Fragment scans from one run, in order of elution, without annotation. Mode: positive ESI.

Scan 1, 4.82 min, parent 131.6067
75.9926 80%,
106.0608 85%,
114.1000 85%,
116.0697 100%,
116.1079 82%,
127.0937 62%,
130.0357 89%

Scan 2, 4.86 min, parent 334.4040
112.9245 19%,
125.0137 17%,
173.0550 23%,
181.0503 18%,
188.2176 20%,
249.0797 22%,
298.7145 18%,
312.9387 24%,
316.2817 100%,
317.2859 30%

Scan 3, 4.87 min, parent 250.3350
96.0796 87%,
153.8416 96%,
183.0936 100%,
191.0237 68%,
193.9773 80%,
203.0829 95%,
204.1363 59%,
229.0857 79%,
248.1135 79%,
248.2357 70%

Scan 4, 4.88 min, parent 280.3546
95.0911 88%,
119.1113 50%,
135.1191 50%,
167.0583 59%,
191.1798 55%,
193.0912 55%,
248.2319 55%,
250.2551 54%,
259.1432 64%,
278.1751 100%

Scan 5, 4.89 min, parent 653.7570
177.1087 33%,
199.1237 17%,
293.9188 19%,
338.2675 100%,
339.2680 64%,
438.2244 17%,
459.2860 19%,
591.2704 20%,
650.4416 17%,
651.3828 18%

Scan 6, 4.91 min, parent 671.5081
105.0689 84%,
147.0399 84%,
210.1266 86%,
341.2421 95%,
435.2345 91%,
441.2787 88%,
490.3214 100%,
521.3486 86%,
615.3048 86%,
669.3394 95%

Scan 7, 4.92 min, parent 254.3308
139.1126 37%,
163.0704 53%,
180.1303 46%,
217.2059 49%,
219.1811 39%,
224.2345 100%,
225.2408 36%,
236.2356 69%,
237.0256 39%,
239.2394 40%

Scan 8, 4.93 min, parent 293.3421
94.0598 45%,
97.0865 50%,
149.1296 42%,
160.1316 100%,
161.1361 85%,
175.0261 46%,
177.1596 43%,
211.0999 49%,
254.0088 49%,
273.1526 41%

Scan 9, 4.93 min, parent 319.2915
98.0575 56%,
114.0627 55%,
160.1312 53%,
222.8076 53%,
259.0729 60%,
269.0214 54%,
273.1429 91%,
274.1628 71%,
282.2657 85%,
300.2787 100%

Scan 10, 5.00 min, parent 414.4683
97.0648 91%,
105.0627 75%,
137.0594 97%,
188.9329 77%,
195.0618 74%,
196.1053 100%,
254.1479 92%,
295.1340 78%,
395.3785 74%,
399.2448 97%

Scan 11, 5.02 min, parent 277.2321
152.1283 74%,
153.0944 71%,
173.0258 86%,
212.2114 72%,
217.1970 74%,
220.0567 71%,
233.0657 97%,
233.1052 81%,
242.1685 81%,
258.1352 100%

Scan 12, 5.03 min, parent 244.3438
104.0171 96%,
160.0656 92%,
172.0744 87%,
173.0703 72%,
202.0799 74%,
211.1431 83%,
225.0525 92%,
227.2488 74%,
228.0534 79%,
229.0401 100%

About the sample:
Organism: Homo sapiens
Mass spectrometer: maXis
Run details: method: electrospray ionization (positive), C18 reverse phase, maXis Impact; material: skin swab; clinical group: healthy; extract: ethanol-water (1:1)
Study: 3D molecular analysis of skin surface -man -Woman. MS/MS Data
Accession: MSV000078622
